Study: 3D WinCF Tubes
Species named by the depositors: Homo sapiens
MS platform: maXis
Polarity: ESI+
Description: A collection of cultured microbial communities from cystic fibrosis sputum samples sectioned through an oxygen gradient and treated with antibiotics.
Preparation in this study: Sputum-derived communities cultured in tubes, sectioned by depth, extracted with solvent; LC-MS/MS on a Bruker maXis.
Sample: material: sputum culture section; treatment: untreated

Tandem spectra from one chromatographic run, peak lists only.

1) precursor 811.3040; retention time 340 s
"m/z (Th)","Intensity (%)"
"762.395","10"
"724.099","11"
"709.299","11"
"690.963","11"
"428.145","11"
"427.141","32"
"426.140","40"
"425.133","100"
"424.462","10"
"288.911","11"
"184.925","12"
"184.075","28"
"89.992","11"
"50.040","13"

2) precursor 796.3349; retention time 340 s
"m/z (Th)","Intensity (%)"
"501.146","15"
"410.165","32"
"409.255","14"
"409.162","100"
"408.684","15"
"389.187","13"
"349.114","15"
"321.738","14"
"290.264","14"
"286.080","14"
"210.048","14"
"162.050","14"
"157.083","13"
"146.998","16"

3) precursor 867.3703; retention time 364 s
"m/z (Th)","Intensity (%)"
"455.174","12"
"454.171","16"
"453.166","100"
"437.194","8"

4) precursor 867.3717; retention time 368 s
"m/z (Th)","Intensity (%)"
"456.167","5"
"455.170","13"
"454.171","27"
"453.168","100"

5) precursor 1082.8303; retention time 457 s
"m/z (Th)","Intensity (%)"
"784.576","25"
"783.570","43"
"782.566","100"
"781.554","19"
"780.552","35"
"726.561","8"
"725.460","8"
"724.532","9"
"724.491","21"
"723.504","10"
"721.467","13"
"506.502","8"
"184.073","10"
"146.982","9"

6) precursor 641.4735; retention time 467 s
"m/z (Th)","Intensity (%)"
"445.255","5"
"347.171","4"
"346.258","5"
"345.231","12"
"344.223","36"
"343.270","6"
"343.221","100"
"326.114","4"
"321.963","4"
"321.244","10"

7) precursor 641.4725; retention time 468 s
"m/z (Th)","Intensity (%)"
"522.445","6"
"422.034","6"
"345.241","13"
"344.263","10"
"344.225","39"
"343.222","100"
"343.134","5"
"321.240","20"
"299.261","5"
"235.127","5"
"221.140","7"
"184.070","5"
"171.888","7"
"157.099","5"

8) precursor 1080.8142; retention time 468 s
"m/z (Th)","Intensity (%)"
"785.559","10"
"784.561","23"
"783.569","49"
"782.570","100"
"781.545","46"
"780.550","36"
"779.535","10"
"724.527","9"
"724.483","9"
"721.508","14"
"599.502","10"
"553.022","9"
"514.839","8"
"175.156","10"

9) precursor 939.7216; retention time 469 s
"m/z (Th)","Intensity (%)"
"781.599","6"
"723.475","7"
"721.481","7"
"711.382","8"
"641.472","16"
"499.066","7"
"360.214","6"
"344.224","18"
"343.267","8"
"343.221","100"
"337.299","8"
"269.179","7"
"153.194","7"
"115.117","6"

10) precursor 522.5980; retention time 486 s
"m/z (Th)","Intensity (%)"
"522.597","100"
"425.393","15"
"371.312","14"
"363.152","14"
"327.181","15"
"286.134","13"
"240.192","13"
"216.140","14"
"182.098","15"
"171.029","13"
"165.068","12"
"162.074","18"
"155.003","17"
"84.081","15"

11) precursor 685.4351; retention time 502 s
"m/z (Th)","Intensity (%)"
"685.434","19"
"683.868","7"
"601.514","9"
"567.273","7"
"547.470","10"
"480.433","7"
"355.280","7"
"354.267","23"
"353.266","100"
"282.271","6"
"237.218","6"
"184.075","10"
"100.072","6"
"95.084","9"

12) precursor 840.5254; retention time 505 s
"m/z (Th)","Intensity (%)"
"837.674","38"
"785.601","18"
"783.568","29"
"782.566","27"
"723.497","18"
"577.516","49"
"338.346","15"
"264.264","18"
"263.057","15"
"186.073","15"
"185.071","25"
"184.073","100"
"146.981","35"
"93.064","17"

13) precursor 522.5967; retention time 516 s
"m/z (Th)","Intensity (%)"
"522.595","100"
"385.358","8"
"384.356","9"
"383.341","12"
"379.279","8"
"324.755","8"
"271.323","10"
"258.148","8"
"252.273","9"
"184.075","12"
"168.042","12"
"167.040","14"
"151.015","9"
"147.054","8"

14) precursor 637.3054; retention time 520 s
"m/z (Th)","Intensity (%)"
"637.307","26"
"582.240","48"
"581.244","100"
"526.176","15"
"525.182","36"
"495.418","13"
"469.120","18"
"453.447","13"
"393.084","33"
"337.023","39"
"296.114","13"
"239.048","17"
"184.074","23"
"147.044","15"

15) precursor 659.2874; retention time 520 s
"m/z (Th)","Intensity (%)"
"659.283","100"
"639.295","14"
"581.235","16"
"521.449","14"
"519.473","15"
"495.270","31"
"404.277","16"
"393.094","14"
"307.104","17"
"281.246","16"
"264.261","15"
"184.075","17"
"152.116","16"
"140.064","17"

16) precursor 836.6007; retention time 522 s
"m/z (Th)","Intensity (%)"
"836.612","16"
"834.609","10"
"780.587","12"
"778.587","13"
"724.498","9"
"673.612","9"
"655.624","9"
"650.520","12"
"575.508","10"
"426.328","7"
"421.311","7"
"185.074","18"
"184.072","100"
"146.981","7"

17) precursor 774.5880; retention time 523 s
"m/z (Th)","Intensity (%)"
"774.597","5"
"772.643","4"
"633.570","6"
"592.561","6"
"574.550","5"
"562.545","4"
"387.288","5"
"339.289","4"
"264.267","15"
"185.075","10"
"184.071","100"
"146.981","7"
"81.069","5"

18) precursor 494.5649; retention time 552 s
"m/z (Th)","Intensity (%)"
"494.568","100"
"492.555","18"
"474.357","10"
"457.818","10"
"293.151","11"
"255.275","11"
"223.078","13"
"163.016","11"
"153.941","13"
"142.054","10"
"139.047","11"
"135.003","14"
"115.077","12"
"105.069","11"

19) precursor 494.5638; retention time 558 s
"m/z (Th)","Intensity (%)"
"494.563","100"
"492.548","12"
"421.242","8"
"365.154","8"
"354.910","9"
"270.306","8"
"251.235","8"
"242.282","13"
"242.097","7"
"238.022","9"
"223.163","8"
"190.083","8"
"184.073","9"
"133.099","7"

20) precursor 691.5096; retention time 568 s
"m/z (Th)","Intensity (%)"
"691.509","35"
"689.686","16"
"577.509","16"
"552.534","21"
"550.506","38"
"549.488","41"
"547.461","21"
"523.477","16"
"409.248","17"
"311.313","20"
"239.241","15"
"186.079","17"
"184.071","100"
"136.116","17"

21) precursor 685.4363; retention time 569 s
"m/z (Th)","Intensity (%)"
"685.432","100"
"683.509","16"
"609.392","12"
"548.358","11"
"523.470","24"
"496.273","16"
"495.287","12"
"282.267","11"
"205.183","13"
"180.089","13"
"164.006","25"
"90.949","12"
"89.101","14"
"86.109","13"

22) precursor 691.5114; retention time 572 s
"m/z (Th)","Intensity (%)"
"691.511","100"
"689.494","28"
"688.559","13"
"550.492","31"
"549.486","55"
"523.465","13"
"448.251","13"
"339.289","13"
"308.304","13"
"294.241","12"
"185.075","18"
"184.073","78"
"111.113","12"
"96.089","14"

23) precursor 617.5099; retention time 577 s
"m/z (Th)","Intensity (%)"
"617.514","100"
"615.578","24"
"615.516","14"
"615.459","14"
"590.676","15"
"367.346","18"
"365.352","14"
"330.247","17"
"320.236","15"
"299.196","15"
"215.089","30"
"189.987","15"
"175.098","15"
"121.064","14"

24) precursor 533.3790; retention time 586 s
"m/z (Th)","Intensity (%)"
"533.383","26"
"531.359","11"
"530.520","11"
"496.306","24"
"495.300","100"
"420.472","13"
"393.297","11"
"362.185","13"
"305.143","16"
"282.267","11"
"267.107","12"
"264.266","30"
"191.027","11"
"181.104","11"

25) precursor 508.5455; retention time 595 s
"m/z (Th)","Intensity (%)"
"508.551","100"
"426.193","7"
"381.321","8"
"285.291","8"
"284.295","8"
"282.309","8"
"256.295","12"
"256.263","17"
"239.232","9"
"224.115","9"
"160.138","8"
"132.099","15"
"116.105","11"
"85.099","7"

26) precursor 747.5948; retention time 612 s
"m/z (Th)","Intensity (%)"
"606.554","11"
"605.549","24"
"604.534","26"
"603.535","16"
"385.275","6"
"341.300","5"
"308.293","10"
"184.073","100"
"143.082","5"
"109.097","9"
"97.098","8"
"89.056","5"
"86.093","6"
"70.920","5"

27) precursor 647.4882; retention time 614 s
"m/z (Th)","Intensity (%)"
"647.489","100"
"645.473","23"
"644.630","18"
"589.402","11"
"378.185","12"
"377.329","14"
"335.184","11"
"286.249","11"
"282.307","11"
"265.263","13"
"264.266","53"
"209.051","13"
"184.075","13"
"127.118","15"

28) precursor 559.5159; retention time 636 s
"m/z (Th)","Intensity (%)"
"559.516","100"
"557.445","12"
"556.594","12"
"429.317","9"
"420.357","10"
"415.306","9"
"303.190","10"
"233.170","9"
"191.137","12"
"184.072","10"
"125.093","12"
"118.082","10"
"109.102","13"
"97.101","11"

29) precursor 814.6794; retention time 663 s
"m/z (Th)","Intensity (%)"
"812.524","26"
"811.610","18"
"634.609","32"
"618.505","16"
"617.599","31"
"616.602","32"
"615.473","14"
"533.452","15"
"264.271","72"
"184.072","100"
"179.193","17"
"89.044","17"
"86.097","14"
"80.948","14"

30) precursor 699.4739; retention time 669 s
"m/z (Th)","Intensity (%)"
"697.497","13"
"642.510","16"
"641.516","19"
"631.502","19"
"282.277","11"
"264.265","19"
"222.138","12"
"208.006","10"
"206.050","12"
"184.074","100"
"160.091","13"
"155.179","11"
"135.005","10"
"87.041","11"

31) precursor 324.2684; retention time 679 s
"m/z (Th)","Intensity (%)"
"324.267","100"
"322.079","14"
"300.058","21"
"238.123","17"
"216.926","18"
"210.135","17"
"187.115","15"
"186.102","19"
"135.092","16"
"119.062","17"
"113.024","18"
"112.016","15"
"101.004","18"
"100.016","16"

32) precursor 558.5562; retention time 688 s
"m/z (Th)","Intensity (%)"
"558.553","61"
"556.578","71"
"513.404","100"
"465.416","58"
"459.400","58"
"424.997","59"
"416.347","62"
"366.048","57"
"313.305","64"
"313.277","56"
"226.948","58"
"181.085","60"
"104.010","61"
"81.872","57"

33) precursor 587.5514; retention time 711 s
"m/z (Th)","Intensity (%)"
"587.553","100"
"585.615","16"
"585.469","14"
"584.607","32"
"475.334","18"
"474.312","20"
"344.191","15"
"341.210","14"
"324.163","14"
"253.128","15"
"232.169","17"
"230.977","16"
"225.075","16"
"208.888","14"

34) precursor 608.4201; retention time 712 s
"m/z (Th)","Intensity (%)"
"608.420","100"
"606.554","16"
"605.427","15"
"568.288","18"
"492.558","14"
"323.249","11"
"321.911","12"
"293.209","12"
"282.278","14"
"249.110","12"
"235.994","14"
"176.061","14"
"134.014","13"
"98.918","12"

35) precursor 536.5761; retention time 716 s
"m/z (Th)","Intensity (%)"
"536.574","100"
"499.276","5"
"378.161","4"
"345.226","4"
"326.358","4"
"306.185","5"
"285.309","6"
"284.292","7"
"282.279","8"
"265.279","4"
"264.268","7"
"256.278","7"
"252.264","6"
"105.064","4"

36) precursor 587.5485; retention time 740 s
"m/z (Th)","Intensity (%)"
"587.549","100"
"585.600","12"
"584.616","22"
"567.563","12"
"447.306","13"
"424.391","12"
"421.239","13"
"383.099","13"
"281.257","20"
"240.267","15"
"180.062","14"
"177.066","15"
"135.114","13"
"105.063","13"

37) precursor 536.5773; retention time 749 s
"m/z (Th)","Intensity (%)"
"536.580","100"
"491.278","8"
"487.966","8"
"485.173","9"
"345.352","8"
"339.353","8"
"334.282","8"
"296.260","8"
"285.301","11"
"284.295","18"
"282.278","15"
"227.206","8"
"223.137","7"
"80.942","8"

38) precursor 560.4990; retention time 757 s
"m/z (Th)","Intensity (%)"
"560.499","100"
"558.565","15"
"557.567","17"
"500.960","10"
"473.053","14"
"427.363","11"
"425.819","11"
"422.229","11"
"253.929","13"
"238.172","10"
"148.010","10"
"113.125","11"
"90.975","15"
"80.942","10"

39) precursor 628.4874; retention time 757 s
"m/z (Th)","Intensity (%)"
"625.546","21"
"593.286","15"
"562.499","15"
"561.500","60"
"560.606","18"
"560.499","100"
"542.437","15"
"369.321","19"
"343.215","15"
"298.027","18"
"282.320","15"
"266.278","20"
"148.010","17"
"115.086","28"

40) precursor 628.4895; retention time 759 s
"m/z (Th)","Intensity (%)"
"625.621","5"
"562.507","14"
"561.501","38"
"560.501","100"
"503.304","5"
"419.356","5"
"392.482","6"
"371.319","5"
"264.860","6"
"237.223","5"
"121.099","5"
"117.073","6"
"115.081","6"
"113.134","5"

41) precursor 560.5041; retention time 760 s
"m/z (Th)","Intensity (%)"
"560.507","100"
"558.865","3"
"558.553","4"
"552.165","2"
"521.548","2"
"417.004","3"
"357.260","3"
"355.703","2"
"319.761","2"
"297.278","2"
"267.280","2"
"242.293","2"
"169.075","2"
"134.093","2"

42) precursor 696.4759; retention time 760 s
"m/z (Th)","Intensity (%)"
"694.636","7"
"642.496","6"
"641.483","8"
"562.516","20"
"561.507","61"
"560.504","100"
"420.347","7"
"383.330","7"
"352.803","7"
"349.220","7"
"345.327","7"
"253.238","6"
"250.254","6"
"160.990","6"

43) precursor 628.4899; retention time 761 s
"m/z (Th)","Intensity (%)"
"562.508","15"
"561.505","44"
"560.503","100"
"370.306","4"

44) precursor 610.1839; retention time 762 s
"m/z (Th)","Intensity (%)"
"418.994","41"
"415.037","34"
"400.990","28"
"356.074","29"
"355.071","100"
"299.059","45"
"287.005","24"
"285.011","52"
"267.998","22"
"267.001","36"
"252.267","21"
"240.095","22"
"221.084","50"
"207.037","22"

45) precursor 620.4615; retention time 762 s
"m/z (Th)","Intensity (%)"
"618.600","50"
"618.553","27"
"617.581","15"
"604.502","15"
"602.558","15"
"562.509","19"
"561.502","71"
"560.503","100"
"367.288","24"
"363.266","22"
"324.247","16"
"323.276","19"
"137.067","47"
"115.086","19"

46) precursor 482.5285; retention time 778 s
"m/z (Th)","Intensity (%)"
"482.527","36"
"480.547","100"
"464.527","12"
"425.213","8"
"398.304","7"
"258.277","8"
"256.302","7"
"254.278","11"
"206.086","9"
"181.005","7"
"176.057","8"
"162.043","7"
"134.018","7"
"128.106","7"

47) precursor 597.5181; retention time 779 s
"m/z (Th)","Intensity (%)"
"597.522","17"
"594.551","16"
"371.330","20"
"342.277","25"
"341.280","33"
"324.252","31"
"323.268","86"
"305.295","16"
"305.259","19"
"209.195","24"
"130.003","16"
"116.068","28"
"115.104","19"
"115.084","100"

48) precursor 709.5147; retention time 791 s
"m/z (Th)","Intensity (%)"
"664.454","69"
"663.451","70"
"608.393","42"
"607.390","100"
"553.335","65"
"552.331","31"
"551.329","65"
"549.488","24"
"495.264","53"
"226.949","34"
"186.075","27"
"185.076","26"
"184.071","62"
"120.968","23"

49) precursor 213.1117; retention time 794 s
"m/z (Th)","Intensity (%)"
"213.112","100"
"197.106","15"
"197.075","16"
"173.094","71"
"157.075","15"
"157.061","17"
"147.080","21"
"146.081","25"
"145.074","18"
"133.074","16"
"132.066","23"
"131.056","24"
"115.070","14"
"101.974","16"
